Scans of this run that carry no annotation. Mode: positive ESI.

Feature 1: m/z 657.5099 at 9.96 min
124.0894:43 165.1165:8 177.1096:8 179.1834:10 210.1289:10 262.1124:8 321.2378:9 333.2836:8 654.4681:12 657.5115:100

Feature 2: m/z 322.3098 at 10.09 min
97.0508:10 109.9859:6 121.0624:9 132.0780:7 135.0436:6 174.1060:6 212.2371:8 224.0439:6 320.1335:7 322.3099:100

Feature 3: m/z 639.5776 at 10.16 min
255.2316:31 256.2347:19 271.2068:40 279.1142:100 281.2473:19 283.2639:20 309.2780:45 310.2998:19 335.1772:24 639.5786:26

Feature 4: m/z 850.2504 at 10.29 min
184.0728:31 223.0613:27 299.0594:51 355.0669:63 356.0726:32 371.1010:100 372.1040:38 429.0924:39 445.1202:31 447.1212:23

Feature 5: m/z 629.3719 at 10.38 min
283.2645:11 298.2735:8 304.3045:11 497.2678:8 559.5378:11 575.4993:9 627.4756:10 627.5844:9 627.6707:8 629.3726:100

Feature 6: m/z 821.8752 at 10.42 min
184.0756:24 286.1790:20 288.1947:34 510.5559:11 522.5918:12 536.5762:100 536.6503:11 537.5793:55 538.5873:14 818.5492:10

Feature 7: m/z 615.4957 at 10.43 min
132.9960:7 139.1504:6 166.0987:9 219.2092:6 291.2310:7 321.2407:73 322.2508:19 336.3242:7 613.5672:12 615.4966:100

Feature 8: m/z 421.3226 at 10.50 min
95.0831:22 109.1017:14 123.1160:18 124.0858:15 194.0807:17 196.1047:14 319.2627:13 392.4146:15 413.8243:13 421.3172:100

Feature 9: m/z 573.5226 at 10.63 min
75.9521:21 137.0561:22 139.1467:26 282.3003:25 292.1944:30 311.2968:22 391.2185:21 570.5919:22 571.3881:21 573.5177:100

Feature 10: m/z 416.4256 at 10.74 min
148.1197:8 207.8269:10 270.1472:9 275.2547:10 357.1865:8 361.2401:10 373.9649:8 414.2899:8 414.3668:11 416.4253:100

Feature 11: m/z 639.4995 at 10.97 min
124.8488:14 131.0654:13 255.2292:43 283.2632:100 284.2689:44 341.3029:19 358.2644:17 492.5579:13 516.3339:14 639.5035:68

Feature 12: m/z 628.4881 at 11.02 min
97.1035:9 197.1161:11 255.2252:9 560.3557:9 560.5031:100 561.5033:62 562.5091:10 625.5889:9 626.3846:9 626.6717:10

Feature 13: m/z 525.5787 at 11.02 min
254.2820:25 268.3040:20 270.3164:13 282.3151:13 464.5150:17 506.5320:19 507.5390:27 522.5938:100 523.5954:97 525.5771:78

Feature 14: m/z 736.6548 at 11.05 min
164.0321:20 184.0630:14 184.1031:100 255.2683:22 279.2426:15 283.3201:15 341.2565:15 549.4525:15 561.5968:17 607.4787:20

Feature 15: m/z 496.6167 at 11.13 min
240.3031:13 241.3019:4 242.2801:5 254.3199:20 258.3175:6 270.3204:4 286.3523:5 287.3566:4 453.5381:4 494.6025:100

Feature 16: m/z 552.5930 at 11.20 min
254.2823:55 264.2677:35 282.2797:31 283.2935:29 310.3059:31 355.0635:34 492.5511:100 493.5514:34 510.5673:77 550.6269:58

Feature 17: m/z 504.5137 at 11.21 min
195.0598:13 238.2954:13 240.2627:15 265.1071:11 265.2787:11 266.1892:11 284.2975:15 322.3535:11 502.5156:13 504.5117:100

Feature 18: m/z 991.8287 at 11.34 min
166.0984:20 260.1716:21 327.1602:22 466.5396:21 494.5265:86 494.6522:19 495.5269:100 496.5434:79 497.5526:64 510.5646:27

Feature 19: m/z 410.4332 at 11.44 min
119.0601:75 158.1503:100 159.1523:73 180.1043:84 256.2700:78 298.3544:82 299.1377:75 312.2039:67 381.2238:78 392.4084:81

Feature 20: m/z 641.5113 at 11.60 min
164.0143:15 252.2658:26 253.2748:17 264.2718:35 265.2725:22 282.2789:15 311.2964:17 341.3064:23 362.3031:19 641.5108:100

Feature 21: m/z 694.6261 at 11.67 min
309.2762:66 310.2773:19 311.2982:26 487.5045:17 494.5593:44 495.5614:31 497.5624:15 539.5818:16 692.6273:34 694.6237:100

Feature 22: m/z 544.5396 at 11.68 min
133.0911:17 137.1321:17 165.1662:14 255.2719:14 274.1854:19 292.1656:14 541.5515:100 541.6111:17 542.3334:19 542.5617:58

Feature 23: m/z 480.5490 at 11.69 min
207.2187:4 228.2696:6 230.2455:4 242.2879:4 255.2880:4 256.3053:5 424.4230:4 464.5245:9 478.4895:4 480.5478:100

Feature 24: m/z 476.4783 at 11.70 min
110.0750:13 142.0664:15 161.0993:13 277.1328:13 313.2167:13 451.8976:13 472.7317:13 474.4207:15 474.7478:12 476.4794:100

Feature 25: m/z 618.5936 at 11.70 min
113.1028:14 133.0890:14 177.1212:17 254.2473:18 264.2702:33 338.2985:16 363.2813:18 559.5078:14 616.5370:19 618.5949:100

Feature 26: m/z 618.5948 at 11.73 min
135.1151:13 283.2610:35 310.3399:13 313.2717:34 494.5497:23 499.5178:13 519.9542:14 616.5038:12 616.5860:13 618.5931:100

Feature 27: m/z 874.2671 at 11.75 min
222.9975:15 235.1660:15 286.3185:17 481.5517:18 494.5625:100 495.5678:52 511.5642:19 573.4911:17 575.4570:17 766.7729:16

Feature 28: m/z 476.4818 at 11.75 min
141.0216:15 147.0641:17 177.1668:13 238.2272:13 267.2792:16 337.1432:12 444.2245:13 466.7321:15 473.2088:12 476.4816:100

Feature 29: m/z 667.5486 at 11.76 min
252.2659:20 253.2739:16 264.2701:100 265.2725:15 270.2811:15 283.2631:61 309.2768:14 311.2957:29 494.5591:15 667.5511:66

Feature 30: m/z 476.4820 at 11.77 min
124.0862:12 142.0671:16 237.0510:13 293.9301:17 350.2814:16 351.2419:13 366.9026:13 405.3046:13 474.4635:14 476.4861:100

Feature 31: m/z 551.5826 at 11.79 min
254.2802:29 264.2689:37 268.2946:31 278.2899:24 282.2802:21 282.3181:28 296.3309:45 492.5510:100 493.5508:34 534.5529:22

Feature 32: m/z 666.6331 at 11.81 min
252.2683:38 262.2517:19 264.2669:100 265.2687:42 283.2618:44 293.3087:16 311.2937:32 510.5494:22 630.6236:24 664.5881:15

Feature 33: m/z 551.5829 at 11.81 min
254.2809:17 270.3156:33 282.3161:23 284.2943:13 296.3288:20 492.5494:100 493.5515:33 494.5617:41 534.5486:16 549.5941:15

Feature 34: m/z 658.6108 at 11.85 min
135.0761:13 136.0064:14 147.0765:13 221.1379:13 255.2355:18 319.3377:14 494.5689:22 495.5594:19 522.5421:13 658.6107:100

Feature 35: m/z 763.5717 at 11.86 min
184.0747:100 185.0805:15 269.2431:11 494.5676:63 495.5695:18 496.5707:11 524.6343:11 641.5209:11 761.7223:12 763.5688:50

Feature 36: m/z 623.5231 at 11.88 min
264.2682:13 265.2708:13 282.2787:12 282.3134:14 283.3137:14 285.2786:9 354.3737:13 521.5961:13 620.5989:13 623.5224:100

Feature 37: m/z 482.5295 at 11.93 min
227.2570:16 242.2824:15 253.1059:15 258.2754:25 259.2813:15 286.2486:16 480.4456:18 480.5048:21 480.5492:100 482.5305:80

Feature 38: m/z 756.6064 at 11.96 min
184.0706:100 205.1101:15 302.2134:17 313.2730:23 340.3062:15 494.5622:20 688.6182:45 689.6173:35 699.4767:18 753.8070:17

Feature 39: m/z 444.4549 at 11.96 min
109.0392:12 110.0710:14 123.1157:12 125.0954:10 230.0817:12 233.2190:11 251.0727:9 388.2550:9 442.3997:29 444.4560:100

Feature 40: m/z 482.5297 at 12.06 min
254.2849:17 255.2877:6 258.2775:7 269.2948:8 282.3133:6 286.3143:5 464.5222:10 480.5043:7 480.5521:25 482.5291:100

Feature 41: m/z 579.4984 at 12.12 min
266.2516:8 282.3159:18 419.9750:9 520.5854:20 521.5900:8 538.5924:12 539.5987:9 576.5591:17 577.5470:8 579.5021:100

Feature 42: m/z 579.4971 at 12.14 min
113.1100:13 239.1433:10 282.2769:16 285.1336:11 295.0256:11 296.3326:13 490.5857:11 520.5864:13 521.6008:13 579.5005:100

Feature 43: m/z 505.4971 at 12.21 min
97.1015:60 123.1140:59 147.1170:60 155.0174:74 162.9975:59 175.1643:73 189.1649:65 245.2238:81 256.2599:100 284.2952:68

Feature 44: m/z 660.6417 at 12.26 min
124.0861:25 124.8600:17 137.0723:22 219.1232:22 268.1446:17 545.4882:26 590.5299:17 658.6161:61 658.6848:19 660.6406:100

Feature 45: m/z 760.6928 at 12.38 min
180.0939:17 184.0993:100 186.1024:17 331.3194:15 555.4460:16 617.6604:17 689.7212:17 757.7695:20 758.7563:15 760.6870:23

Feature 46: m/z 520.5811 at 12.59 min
152.1403:27 162.9975:24 203.2100:27 254.2840:38 268.2980:63 280.3394:28 282.3170:28 464.5117:27 482.5266:27 520.5803:100

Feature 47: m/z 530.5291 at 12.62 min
177.1122:8 291.2279:10 311.2769:8 411.3724:9 412.3957:8 462.5099:8 507.0518:10 527.5373:10 528.5503:35 530.5293:100

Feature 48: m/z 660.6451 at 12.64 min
123.1164:16 124.0844:27 135.1001:15 163.0847:15 167.1227:16 207.2204:20 295.1625:16 297.3076:16 658.6592:25 660.6479:100

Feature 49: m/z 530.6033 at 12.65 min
152.1746:8 171.1637:9 172.1639:7 247.2338:8 347.2573:6 366.2659:7 488.4555:7 488.5538:13 528.6221:49 530.6030:100

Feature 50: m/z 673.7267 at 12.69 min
149.0439:13 149.0706:11 163.1061:10 165.1348:24 166.1215:100 167.1282:11 284.3168:11 391.4417:11 670.7068:23 671.7298:13

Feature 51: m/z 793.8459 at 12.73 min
218.9910:9 220.9249:8 286.1804:20 287.2548:8 288.2326:9 482.5194:13 483.5359:9 508.5450:100 509.5477:35 725.5701:9

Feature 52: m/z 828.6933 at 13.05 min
184.0727:100 185.0759:14 264.2683:35 282.2732:21 618.6213:15 630.6182:37 631.6270:21 648.6344:19 809.7264:14 810.8638:14

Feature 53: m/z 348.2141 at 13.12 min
138.0981:6 148.0853:57 164.0602:6 165.1126:7 206.1425:24 230.1395:100 231.1382:16 232.1004:5 232.1413:8 248.1456:8

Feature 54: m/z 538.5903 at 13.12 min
109.1016:13 182.1839:12 203.1337:12 216.9238:16 282.2666:12 284.3309:12 286.3125:15 521.5793:16 536.5714:14 538.5922:100

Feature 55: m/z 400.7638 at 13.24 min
184.0731:100 238.0748:7 238.0951:10 240.2316:9 245.1054:9 249.1206:8 264.0930:8 293.1518:12 300.1592:17 389.2250:9

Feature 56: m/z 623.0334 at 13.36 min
214.9182:33 395.9664:27 415.9822:42 477.9896:45 534.7850:29 540.0053:82 557.3679:31 558.0176:30 596.6636:29 623.0311:100

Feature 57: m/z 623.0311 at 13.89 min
346.9777:14 393.9655:13 416.9509:16 475.9942:21 477.9880:22 540.0009:86 541.0072:17 558.0215:14 594.1801:14 623.0289:100

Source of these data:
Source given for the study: Pseudomonas aeruginosa group
Mass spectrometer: maXis
Study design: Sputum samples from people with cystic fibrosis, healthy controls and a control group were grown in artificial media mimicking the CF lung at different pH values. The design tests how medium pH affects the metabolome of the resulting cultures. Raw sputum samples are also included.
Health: cystic fibrosis
Material: sputum culture in artificial CF medium
Setting: pH 8
Title: WinCF pH Experiments
MassIVE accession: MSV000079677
